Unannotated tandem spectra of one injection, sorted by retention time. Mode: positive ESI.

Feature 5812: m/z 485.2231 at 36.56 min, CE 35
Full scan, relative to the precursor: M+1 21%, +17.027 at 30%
x=467.9719 y=26;
x=467.2159 y=100;
x=424.3152 y=33;
x=411.3789 y=20;
x=399.1984 y=17;
x=397.3976 y=30;
x=385.3170 y=22;
x=376.8871 y=29;
x=352.9243 y=24;
x=335.0380 y=26;
x=333.1872 y=27;
x=322.9436 y=55;
x=305.3550 y=47;
x=291.2942 y=38

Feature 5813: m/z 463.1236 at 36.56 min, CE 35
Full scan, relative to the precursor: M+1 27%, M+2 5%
x=301.0810 y=100

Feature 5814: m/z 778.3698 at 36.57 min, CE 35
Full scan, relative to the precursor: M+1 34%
x=760.2634 y=100;
x=724.4899 y=37;
x=715.4540 y=29;
x=710.3910 y=30;
x=648.3267 y=44;
x=613.6821 y=47;
x=602.1946 y=78;
x=588.0313 y=37;
x=582.3286 y=26;
x=530.1734 y=44;
x=519.2022 y=71;
x=471.0668 y=31;
x=350.1464 y=26;
x=268.9568 y=31

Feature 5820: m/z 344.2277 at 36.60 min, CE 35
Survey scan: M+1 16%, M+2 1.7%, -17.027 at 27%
x=327.1804 y=100

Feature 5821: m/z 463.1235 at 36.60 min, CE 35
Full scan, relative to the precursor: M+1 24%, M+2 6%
x=301.1024 y=100

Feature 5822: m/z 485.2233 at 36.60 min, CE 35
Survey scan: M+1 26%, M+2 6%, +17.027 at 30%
x=475.8774 y=20;
x=467.9213 y=19;
x=467.0850 y=100;
x=441.2315 y=17;
x=419.3668 y=17;
x=338.8311 y=66;
x=323.1953 y=22;
x=322.3098 y=20;
x=321.0977 y=42;
x=320.3524 y=31;
x=308.9830 y=18;
x=269.2431 y=20;
x=191.1591 y=17;
x=162.8468 y=30

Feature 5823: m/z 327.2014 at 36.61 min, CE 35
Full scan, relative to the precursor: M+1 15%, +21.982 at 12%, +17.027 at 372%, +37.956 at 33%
x=309.0695 y=10;
x=283.1376 y=15;
x=265.1249 y=5;
x=239.1976 y=20;
x=221.0357 y=24;
x=176.9619 y=39;
x=132.9717 y=100

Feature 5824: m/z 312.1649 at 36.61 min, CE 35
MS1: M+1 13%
x=303.2622 y=7;
x=295.0343 y=88;
x=280.2886 y=7;
x=266.1988 y=22;
x=252.2757 y=8;
x=240.2025 y=100;
x=223.8155 y=7;
x=214.1939 y=7;
x=177.1215 y=7;
x=171.9095 y=18;
x=167.2054 y=9;
x=160.9969 y=9;
x=155.2042 y=7;
x=114.9987 y=10

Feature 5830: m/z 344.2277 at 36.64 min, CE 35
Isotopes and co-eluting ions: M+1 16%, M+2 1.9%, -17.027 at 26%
x=327.2094 y=100

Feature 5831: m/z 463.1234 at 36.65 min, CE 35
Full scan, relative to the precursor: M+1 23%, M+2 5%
x=301.0932 y=100

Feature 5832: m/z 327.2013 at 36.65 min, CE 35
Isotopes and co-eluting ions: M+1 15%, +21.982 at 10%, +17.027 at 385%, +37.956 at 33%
x=309.1054 y=10;
x=283.2195 y=18;
x=265.0318 y=5;
x=239.0579 y=19;
x=221.0448 y=21;
x=177.0146 y=41;
x=132.9410 y=100

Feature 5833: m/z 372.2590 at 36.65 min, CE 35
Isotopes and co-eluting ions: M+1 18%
x=327.2180 y=100

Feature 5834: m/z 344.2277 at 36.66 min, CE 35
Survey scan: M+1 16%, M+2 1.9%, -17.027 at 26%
x=328.1920 y=100;
x=327.1738 y=47

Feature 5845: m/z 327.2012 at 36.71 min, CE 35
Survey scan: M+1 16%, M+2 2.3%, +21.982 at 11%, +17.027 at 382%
x=309.1966 y=10;
x=283.1768 y=16;
x=265.1317 y=4;
x=239.1856 y=21;
x=220.9686 y=23;
x=177.0063 y=42;
x=132.9694 y=100

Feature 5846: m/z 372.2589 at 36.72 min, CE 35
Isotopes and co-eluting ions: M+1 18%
x=327.1913 y=100

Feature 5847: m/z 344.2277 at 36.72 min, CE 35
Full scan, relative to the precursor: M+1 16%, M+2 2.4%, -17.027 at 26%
x=328.1993 y=100;
x=327.2903 y=28;
x=310.1432 y=9;
x=182.9994 y=11;
x=179.9642 y=5;
x=165.9376 y=39;
x=164.9839 y=29;
x=148.0862 y=19;
x=146.9707 y=16

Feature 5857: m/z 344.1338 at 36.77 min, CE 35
x=327.1507 y=100;
x=308.9504 y=12;
x=181.9904 y=7;
x=180.0896 y=8;
x=165.0662 y=72;
x=146.9439 y=50

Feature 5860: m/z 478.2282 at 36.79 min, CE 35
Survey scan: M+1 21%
x=459.9554 y=13;
x=442.6929 y=53;
x=424.8665 y=33;
x=316.1392 y=28;
x=299.1057 y=20;
x=298.1655 y=37;
x=297.3163 y=34;
x=294.9133 y=6;
x=281.0124 y=24;
x=280.0800 y=8;
x=263.0966 y=100;
x=244.9185 y=7;
x=215.1621 y=6;
x=173.0039 y=8

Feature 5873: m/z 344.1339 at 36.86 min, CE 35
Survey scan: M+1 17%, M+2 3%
x=327.2779 y=9;
x=309.0088 y=13;
x=308.3464 y=5;
x=181.9299 y=8;
x=180.0648 y=11;
x=164.9453 y=100;
x=146.9525 y=64

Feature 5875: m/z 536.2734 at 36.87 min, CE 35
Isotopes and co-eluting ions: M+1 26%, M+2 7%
x=500.8245 y=6;
x=482.9340 y=76;
x=482.3246 y=11;
x=321.0826 y=100

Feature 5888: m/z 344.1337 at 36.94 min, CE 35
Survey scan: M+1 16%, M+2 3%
x=309.0431 y=15;
x=181.8952 y=8;
x=179.9664 y=11;
x=164.9645 y=100;
x=146.9772 y=65

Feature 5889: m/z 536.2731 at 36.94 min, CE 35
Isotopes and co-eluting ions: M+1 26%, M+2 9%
x=500.8035 y=6;
x=482.9993 y=74;
x=482.3834 y=12;
x=339.0301 y=4;
x=321.0045 y=100

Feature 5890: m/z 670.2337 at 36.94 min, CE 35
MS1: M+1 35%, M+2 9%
x=652.2455 y=17;
x=651.1468 y=5;
x=634.4570 y=4;
x=609.0196 y=6;
x=493.3950 y=8;
x=491.2386 y=27;
x=490.2688 y=100;
x=489.3515 y=43;
x=471.2827 y=9;
x=384.0519 y=7;
x=344.1645 y=11

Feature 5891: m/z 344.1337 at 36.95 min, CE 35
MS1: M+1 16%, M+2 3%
x=327.3318 y=5;
x=309.9819 y=26;
x=308.9039 y=5;
x=182.9203 y=10;
x=181.9105 y=5;
x=181.0398 y=10;
x=179.9707 y=12;
x=166.0245 y=100;
x=164.9881 y=82;
x=147.9558 y=69;
x=146.9318 y=56

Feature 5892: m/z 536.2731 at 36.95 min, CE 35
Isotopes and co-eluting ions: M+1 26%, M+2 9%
x=501.7354 y=12;
x=500.9915 y=7;
x=484.0549 y=100;
x=483.0696 y=34;
x=339.9097 y=5;
x=322.0545 y=95;
x=321.0439 y=41

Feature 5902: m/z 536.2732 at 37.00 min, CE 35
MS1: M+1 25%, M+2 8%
x=500.7053 y=7;
x=482.8828 y=84;
x=482.1368 y=7;
x=321.0361 y=100

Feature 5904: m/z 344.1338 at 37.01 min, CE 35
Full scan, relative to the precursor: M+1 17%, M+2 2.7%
x=309.9298 y=31;
x=182.9236 y=8;
x=181.9752 y=6;
x=181.1179 y=10;
x=179.9580 y=9;
x=165.9697 y=100;
x=164.9686 y=77;
x=148.0036 y=58;
x=147.0153 y=51

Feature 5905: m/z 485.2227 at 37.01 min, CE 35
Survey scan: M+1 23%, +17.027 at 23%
x=467.2745 y=15;
x=466.5150 y=13;
x=448.9352 y=8;
x=355.1436 y=5;
x=353.0460 y=9;
x=338.8799 y=100;
x=323.0118 y=23;
x=321.7498 y=5;
x=320.7560 y=86;
x=308.7467 y=25;
x=305.1428 y=33;
x=285.0797 y=6;
x=162.7956 y=17;
x=146.9995 y=31

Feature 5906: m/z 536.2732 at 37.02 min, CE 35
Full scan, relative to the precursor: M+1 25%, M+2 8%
x=519.2456 y=4;
x=501.7956 y=17;
x=500.7617 y=5;
x=484.1412 y=87;
x=483.4232 y=44;
x=322.1248 y=100;
x=321.0592 y=35

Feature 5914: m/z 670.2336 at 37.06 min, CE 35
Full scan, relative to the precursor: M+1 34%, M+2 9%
x=660.2921 y=13;
x=652.5669 y=9;
x=651.9214 y=84;
x=633.9631 y=14;
x=626.2761 y=10;
x=541.2097 y=10;
x=498.0426 y=10;
x=491.0854 y=29;
x=490.1338 y=100;
x=402.3905 y=8;
x=339.0992 y=11;
x=332.1230 y=8;
x=322.0435 y=14;
x=194.1488 y=8

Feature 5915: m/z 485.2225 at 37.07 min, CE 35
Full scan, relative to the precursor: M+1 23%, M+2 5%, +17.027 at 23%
x=467.1707 y=45;
x=466.4452 y=15;
x=353.3441 y=5;
x=338.7999 y=90;
x=334.4066 y=13;
x=323.1489 y=15;
x=320.9224 y=100;
x=320.0774 y=40;
x=308.9280 y=52;
x=304.9694 y=44;
x=302.7841 y=8;
x=162.8223 y=25;
x=146.9129 y=43;
x=144.9075 y=12

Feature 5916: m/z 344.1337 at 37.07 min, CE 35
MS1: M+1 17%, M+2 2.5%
x=310.0213 y=27;
x=308.9979 y=6;
x=182.9215 y=9;
x=182.0939 y=6;
x=181.0359 y=10;
x=179.9869 y=11;
x=166.0312 y=100;
x=165.0092 y=85;
x=148.0375 y=69;
x=147.0078 y=60

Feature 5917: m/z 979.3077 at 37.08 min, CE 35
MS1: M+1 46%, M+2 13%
x=961.6877 y=52;
x=916.8707 y=95;
x=846.8019 y=91;
x=817.7123 y=40;
x=804.6536 y=92;
x=653.1215 y=67;
x=477.1382 y=48;
x=287.1150 y=100

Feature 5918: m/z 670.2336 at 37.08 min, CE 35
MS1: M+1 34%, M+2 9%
x=653.0085 y=43;
x=627.3923 y=100;
x=622.9589 y=9;
x=597.3572 y=13;
x=585.3307 y=34;
x=573.2393 y=14;
x=566.9421 y=19;
x=509.2785 y=9;
x=495.7723 y=8;
x=494.7289 y=12;
x=493.5921 y=11;
x=474.0575 y=14;
x=322.2660 y=8;
x=287.2324 y=13

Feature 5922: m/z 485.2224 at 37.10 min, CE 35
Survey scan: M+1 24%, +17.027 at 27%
x=467.0706 y=38;
x=355.1449 y=8;
x=338.9722 y=89;
x=334.8781 y=10;
x=333.1460 y=7;
x=322.9472 y=11;
x=320.9437 y=100;
x=308.8751 y=33;
x=308.0405 y=11;
x=305.1666 y=20;
x=251.0079 y=5;
x=176.8649 y=5;
x=162.9888 y=24;
x=147.0932 y=20

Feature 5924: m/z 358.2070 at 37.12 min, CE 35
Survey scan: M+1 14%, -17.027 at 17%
x=341.1201 y=100

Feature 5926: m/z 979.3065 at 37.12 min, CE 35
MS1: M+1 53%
x=913.5556 y=100;
x=817.5964 y=90;
x=653.5092 y=72;
x=333.6770 y=85;
x=287.1658 y=68

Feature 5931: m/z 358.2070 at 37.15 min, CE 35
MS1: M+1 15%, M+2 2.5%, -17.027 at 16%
x=341.1740 y=100

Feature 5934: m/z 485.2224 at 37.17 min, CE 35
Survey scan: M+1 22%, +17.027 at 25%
x=469.1023 y=54;
x=443.2284 y=19;
x=342.2545 y=70;
x=341.2665 y=49;
x=335.1917 y=24;
x=325.2909 y=100;
x=307.1912 y=11;
x=275.1643 y=10;
x=236.1962 y=13;
x=234.9908 y=17;
x=206.9922 y=10;
x=161.0339 y=36;
x=145.9941 y=14;
x=144.0442 y=14

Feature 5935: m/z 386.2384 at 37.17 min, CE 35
x=341.1282 y=100;
x=323.1386 y=7

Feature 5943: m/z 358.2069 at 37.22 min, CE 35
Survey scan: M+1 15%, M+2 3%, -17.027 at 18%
x=341.1511 y=100

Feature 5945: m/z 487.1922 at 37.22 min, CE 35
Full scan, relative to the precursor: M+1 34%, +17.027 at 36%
x=469.2617 y=42;
x=451.2865 y=10;
x=422.3265 y=7;
x=355.3942 y=6;
x=342.2996 y=40;
x=341.2905 y=16;
x=335.1838 y=14;
x=325.1733 y=100;
x=324.0987 y=9;
x=237.1971 y=8;
x=236.2159 y=7;
x=235.1335 y=10;
x=192.0656 y=7;
x=160.9987 y=6

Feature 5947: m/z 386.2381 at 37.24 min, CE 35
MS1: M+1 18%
x=341.1227 y=100;
x=323.2048 y=6

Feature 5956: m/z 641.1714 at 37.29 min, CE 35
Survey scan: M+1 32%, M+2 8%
x=480.1960 y=100;
x=479.0757 y=44;
x=318.1079 y=18;
x=317.1175 y=16

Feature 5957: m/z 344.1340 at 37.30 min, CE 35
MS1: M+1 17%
x=308.9990 y=15;
x=181.9494 y=10;
x=180.0781 y=11;
x=164.9573 y=100;
x=146.9760 y=71

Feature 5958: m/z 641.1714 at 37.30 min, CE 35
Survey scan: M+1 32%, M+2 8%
x=481.0522 y=100;
x=480.0909 y=27;
x=479.0054 y=21;
x=319.0273 y=16;
x=318.0703 y=8;
x=317.1572 y=12

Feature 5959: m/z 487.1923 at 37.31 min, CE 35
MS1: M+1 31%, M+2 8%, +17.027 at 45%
x=469.2672 y=44;
x=442.8590 y=34;
x=441.2444 y=18;
x=358.1536 y=13;
x=355.1878 y=19;
x=342.1286 y=41;
x=341.1439 y=47;
x=337.0921 y=13;
x=335.2075 y=26;
x=333.1157 y=13;
x=325.1817 y=100;
x=307.1021 y=26;
x=236.2052 y=17;
x=146.0932 y=13

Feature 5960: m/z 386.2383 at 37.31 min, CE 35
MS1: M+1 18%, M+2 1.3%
x=341.1297 y=100;
x=323.1065 y=6

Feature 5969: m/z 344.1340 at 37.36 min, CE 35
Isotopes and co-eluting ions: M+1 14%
x=309.1091 y=12;
x=182.0870 y=7;
x=179.9370 y=10;
x=164.9391 y=100;
x=146.9836 y=64

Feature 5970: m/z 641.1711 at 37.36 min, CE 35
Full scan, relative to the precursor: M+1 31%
x=481.0633 y=100;
x=480.1750 y=35;
x=479.0630 y=24;
x=319.0766 y=13;
x=318.1439 y=13;
x=317.0999 y=13

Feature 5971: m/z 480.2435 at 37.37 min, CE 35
x=462.3345 y=5;
x=436.3885 y=4;
x=349.3415 y=15;
x=318.1435 y=100;
x=317.1012 y=50

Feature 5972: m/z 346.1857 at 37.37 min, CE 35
x=336.7499 y=43;
x=329.3859 y=15;
x=328.0891 y=100;
x=325.2385 y=18;
x=310.7249 y=44;
x=302.1448 y=40;
x=301.2336 y=26;
x=300.2804 y=30;
x=182.1673 y=29;
x=167.0985 y=25;
x=165.1154 y=87;
x=149.1311 y=75;
x=147.9959 y=37;
x=147.0511 y=41

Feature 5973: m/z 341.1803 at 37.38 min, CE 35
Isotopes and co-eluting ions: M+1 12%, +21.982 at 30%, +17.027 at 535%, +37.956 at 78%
x=323.0318 y=100;
x=297.1730 y=5;
x=295.1097 y=50;
x=279.0804 y=10;
x=253.1495 y=12;
x=239.1938 y=7;
x=235.0207 y=86;
x=221.1420 y=9;
x=207.0973 y=25;
x=190.9527 y=22;
x=176.9591 y=14;
x=147.0453 y=28;
x=133.0436 y=35;
x=102.9226 y=41

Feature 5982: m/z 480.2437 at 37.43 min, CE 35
x=472.0541 y=15;
x=462.2625 y=40;
x=416.8075 y=8;
x=403.3141 y=8;
x=391.0914 y=7;
x=361.4006 y=7;
x=349.2916 y=100;
x=319.2560 y=12;
x=318.2532 y=94;
x=317.2513 y=52;
x=312.3839 y=13;
x=294.9340 y=10;
x=283.0376 y=9;
x=168.8137 y=7

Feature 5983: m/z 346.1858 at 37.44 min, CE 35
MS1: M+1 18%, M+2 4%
x=328.1065 y=36;
x=325.2573 y=31;
x=314.1898 y=10;
x=310.1022 y=16;
x=308.1610 y=16;
x=300.2949 y=11;
x=172.9762 y=12;
x=167.0539 y=33;
x=165.8876 y=15;
x=165.0518 y=49;
x=149.0763 y=100;
x=148.0155 y=10;
x=146.9885 y=23;
x=131.0344 y=36

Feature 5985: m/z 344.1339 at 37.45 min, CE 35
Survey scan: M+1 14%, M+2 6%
x=326.2637 y=4;
x=308.8896 y=18;
x=181.8818 y=8;
x=179.9801 y=12;
x=164.9298 y=100;
x=146.9349 y=67

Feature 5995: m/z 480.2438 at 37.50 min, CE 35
x=463.1763 y=17;
x=462.1149 y=47;
x=435.1343 y=9;
x=403.1276 y=21;
x=361.2657 y=29;
x=349.1716 y=65;
x=333.1990 y=14;
x=319.1250 y=18;
x=318.1141 y=100;
x=317.2278 y=32;
x=294.8089 y=51;
x=283.0901 y=23;
x=258.7626 y=24;
x=249.0134 y=11

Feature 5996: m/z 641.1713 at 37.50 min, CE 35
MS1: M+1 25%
x=622.7715 y=6;
x=597.4090 y=8;
x=479.2748 y=9;
x=461.2501 y=100;
x=460.2456 y=35;
x=459.3138 y=31;
x=443.2946 y=4;
x=313.8875 y=4

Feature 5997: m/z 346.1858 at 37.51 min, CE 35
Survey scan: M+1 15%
x=333.8732 y=45;
x=333.2171 y=23;
x=329.2595 y=11;
x=328.3492 y=12;
x=325.1275 y=100;
x=316.0676 y=6;
x=137.8889 y=5

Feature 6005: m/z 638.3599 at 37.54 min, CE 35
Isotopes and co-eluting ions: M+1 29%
x=459.2101 y=100

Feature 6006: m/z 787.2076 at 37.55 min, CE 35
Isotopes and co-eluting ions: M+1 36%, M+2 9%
x=287.0977 y=100

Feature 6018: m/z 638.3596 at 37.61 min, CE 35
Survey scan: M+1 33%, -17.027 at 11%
x=459.2450 y=100

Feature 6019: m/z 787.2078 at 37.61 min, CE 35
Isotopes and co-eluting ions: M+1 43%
x=287.0643 y=100

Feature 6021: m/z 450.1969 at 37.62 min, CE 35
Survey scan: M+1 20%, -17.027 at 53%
x=440.8040 y=9;
x=432.1549 y=43;
x=423.4716 y=9;
x=422.1501 y=5;
x=419.3038 y=9;
x=415.2191 y=17;
x=408.0963 y=10;
x=383.0905 y=6;
x=362.2851 y=5;
x=333.0582 y=5;
x=288.1221 y=100;
x=287.1818 y=44;
x=206.9266 y=11;
x=206.1201 y=8

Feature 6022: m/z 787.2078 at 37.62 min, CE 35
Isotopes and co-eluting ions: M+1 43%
x=288.0429 y=36;
x=287.0833 y=100

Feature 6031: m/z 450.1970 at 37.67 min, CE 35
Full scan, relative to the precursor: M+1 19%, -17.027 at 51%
x=441.5413 y=32;
x=436.8240 y=14;
x=433.1496 y=47;
x=432.1864 y=84;
x=412.3525 y=17;
x=403.8598 y=18;
x=369.1292 y=15;
x=362.2652 y=18;
x=288.2157 y=100;
x=286.9600 y=83;
x=229.0105 y=36;
x=175.8684 y=10;
x=167.1451 y=24;
x=148.1428 y=18

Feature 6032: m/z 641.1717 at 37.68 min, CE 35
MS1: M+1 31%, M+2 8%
x=623.3048 y=12;
x=613.2005 y=5;
x=598.9386 y=7;
x=597.5381 y=10;
x=579.0600 y=7;
x=578.0460 y=5;
x=479.2048 y=12;
x=461.3438 y=100;
x=460.1999 y=44;
x=459.2114 y=31;
x=441.0258 y=4;
x=329.2177 y=8;
x=221.1320 y=4

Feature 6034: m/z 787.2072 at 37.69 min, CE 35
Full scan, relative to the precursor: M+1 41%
x=287.0329 y=100

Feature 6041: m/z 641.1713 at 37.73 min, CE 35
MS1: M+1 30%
x=479.0818 y=100;
x=461.2993 y=21;
x=460.1719 y=6;
x=459.1370 y=5;
x=317.0778 y=30

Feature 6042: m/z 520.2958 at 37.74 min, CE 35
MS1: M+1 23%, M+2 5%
x=341.1207 y=100

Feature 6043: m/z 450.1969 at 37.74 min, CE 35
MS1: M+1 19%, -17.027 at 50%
x=432.9664 y=66;
x=432.2243 y=34;
x=415.2876 y=54;
x=397.1351 y=50;
x=379.2036 y=13;
x=373.2578 y=31;
x=288.1166 y=33;
x=287.1037 y=14;
x=249.0821 y=11;
x=231.1599 y=7;
x=228.9972 y=8;
x=185.1148 y=6;
x=173.0303 y=6;
x=167.0287 y=100

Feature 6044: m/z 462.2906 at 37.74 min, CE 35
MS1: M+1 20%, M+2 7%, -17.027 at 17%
x=445.2433 y=100

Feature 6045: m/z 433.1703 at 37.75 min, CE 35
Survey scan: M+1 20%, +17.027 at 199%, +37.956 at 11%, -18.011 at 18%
x=423.8708 y=7;
x=415.0644 y=55;
x=405.2896 y=26;
x=389.1190 y=26;
x=386.9708 y=5;
x=371.4166 y=9;
x=365.2107 y=6;
x=350.1329 y=5;
x=349.1308 y=31;
x=291.1299 y=5;
x=282.3204 y=8;
x=271.0083 y=100;
x=249.1683 y=6;
x=182.2265 y=10

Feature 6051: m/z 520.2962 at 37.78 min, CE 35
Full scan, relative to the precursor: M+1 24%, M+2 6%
x=341.1613 y=100

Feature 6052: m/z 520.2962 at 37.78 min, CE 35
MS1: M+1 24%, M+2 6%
x=342.1718 y=100;
x=341.1604 y=47

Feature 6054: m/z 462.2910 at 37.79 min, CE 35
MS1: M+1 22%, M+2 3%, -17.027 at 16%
x=445.1974 y=100

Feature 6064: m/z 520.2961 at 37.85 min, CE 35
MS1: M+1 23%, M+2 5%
x=341.1619 y=100

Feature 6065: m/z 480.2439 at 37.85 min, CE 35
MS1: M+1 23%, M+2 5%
x=463.1735 y=28;
x=462.2541 y=66;
x=445.0444 y=29;
x=444.3102 y=19;
x=426.9246 y=17;
x=421.9850 y=17;
x=369.3044 y=32;
x=321.0477 y=13;
x=319.3678 y=12;
x=318.2183 y=100;
x=317.1324 y=32;
x=295.0798 y=56;
x=282.6989 y=17;
x=265.1085 y=14

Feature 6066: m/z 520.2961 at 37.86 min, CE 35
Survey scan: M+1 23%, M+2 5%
x=342.1478 y=100;
x=341.1252 y=50

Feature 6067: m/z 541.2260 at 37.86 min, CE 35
x=523.3158 y=19;
x=522.4930 y=10;
x=508.2277 y=6;
x=480.2797 y=5;
x=379.3386 y=36;
x=333.1654 y=100

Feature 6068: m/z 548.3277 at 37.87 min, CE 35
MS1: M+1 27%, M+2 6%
x=341.1895 y=100

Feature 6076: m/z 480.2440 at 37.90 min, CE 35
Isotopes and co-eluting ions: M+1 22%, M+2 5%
x=462.3657 y=60;
x=461.7514 y=21;
x=444.9797 y=59;
x=444.0767 y=27;
x=414.0822 y=29;
x=390.4786 y=15;
x=317.9919 y=78;
x=312.7601 y=16;
x=299.1129 y=17;
x=294.7890 y=100;
x=282.8603 y=51;
x=258.7801 y=52;
x=254.8595 y=16;
x=146.0970 y=19

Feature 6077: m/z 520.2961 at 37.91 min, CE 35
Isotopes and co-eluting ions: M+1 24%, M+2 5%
x=342.2757 y=100;
x=341.2888 y=67

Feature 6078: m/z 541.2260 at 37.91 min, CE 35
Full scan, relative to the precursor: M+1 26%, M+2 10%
x=523.2561 y=16;
x=522.2352 y=6;
x=508.2448 y=5;
x=481.1809 y=6;
x=379.1711 y=35;
x=333.2285 y=100

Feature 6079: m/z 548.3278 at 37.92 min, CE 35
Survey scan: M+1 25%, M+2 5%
x=341.1370 y=100

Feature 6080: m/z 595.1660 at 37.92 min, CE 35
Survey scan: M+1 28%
x=577.1546 y=100;
x=559.1331 y=26;
x=541.1186 y=7;
x=529.1610 y=15;
x=523.1915 y=4;
x=511.1791 y=10;
x=499.1194 y=6;
x=475.1886 y=11;
x=457.1832 y=34;
x=433.1906 y=5;
x=271.1422 y=8

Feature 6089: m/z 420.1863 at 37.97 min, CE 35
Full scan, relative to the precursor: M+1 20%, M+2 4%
x=294.9441 y=100;
x=293.7470 y=5;
x=287.9003 y=5;
x=276.8554 y=4;
x=270.8147 y=24;
x=258.7116 y=46;
x=258.0348 y=9;
x=252.7833 y=8;
x=240.7967 y=22;
x=223.0382 y=42;
x=150.1125 y=5;
x=132.8610 y=5

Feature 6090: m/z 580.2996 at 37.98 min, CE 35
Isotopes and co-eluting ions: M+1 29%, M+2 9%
x=526.8630 y=53;
x=365.0906 y=100;
x=234.9876 y=4

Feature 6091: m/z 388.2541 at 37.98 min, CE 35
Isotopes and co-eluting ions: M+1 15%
x=371.2016 y=100

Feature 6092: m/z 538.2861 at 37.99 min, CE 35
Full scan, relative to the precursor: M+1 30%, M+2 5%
x=520.9227 y=61;
x=520.1539 y=90;
x=503.2328 y=19;
x=493.9679 y=15;
x=479.2732 y=21;
x=410.1462 y=21;
x=388.8226 y=44;
x=377.2567 y=47;
x=376.1483 y=60;
x=341.1580 y=30;
x=340.2180 y=16;
x=226.8720 y=46;
x=209.1051 y=100;
x=173.0528 y=27

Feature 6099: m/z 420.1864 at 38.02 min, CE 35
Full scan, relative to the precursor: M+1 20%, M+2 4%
x=294.8321 y=100;
x=287.9963 y=7;
x=270.9245 y=21;
x=258.8560 y=44;
x=258.1555 y=9;
x=252.9868 y=7;
x=223.0422 y=38;
x=149.9550 y=4;
x=132.9959 y=4

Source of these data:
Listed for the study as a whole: Petroselinum crispum, blank sample
MS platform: LTQ-FT (Thermo Fisher Scientific)
This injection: tissue: shoot; treatment: greenhouse grown, 34S labeled; cultivar: Paramount; organism: Petroselinum crispum
Dataset: LC-MS analysis of parsley
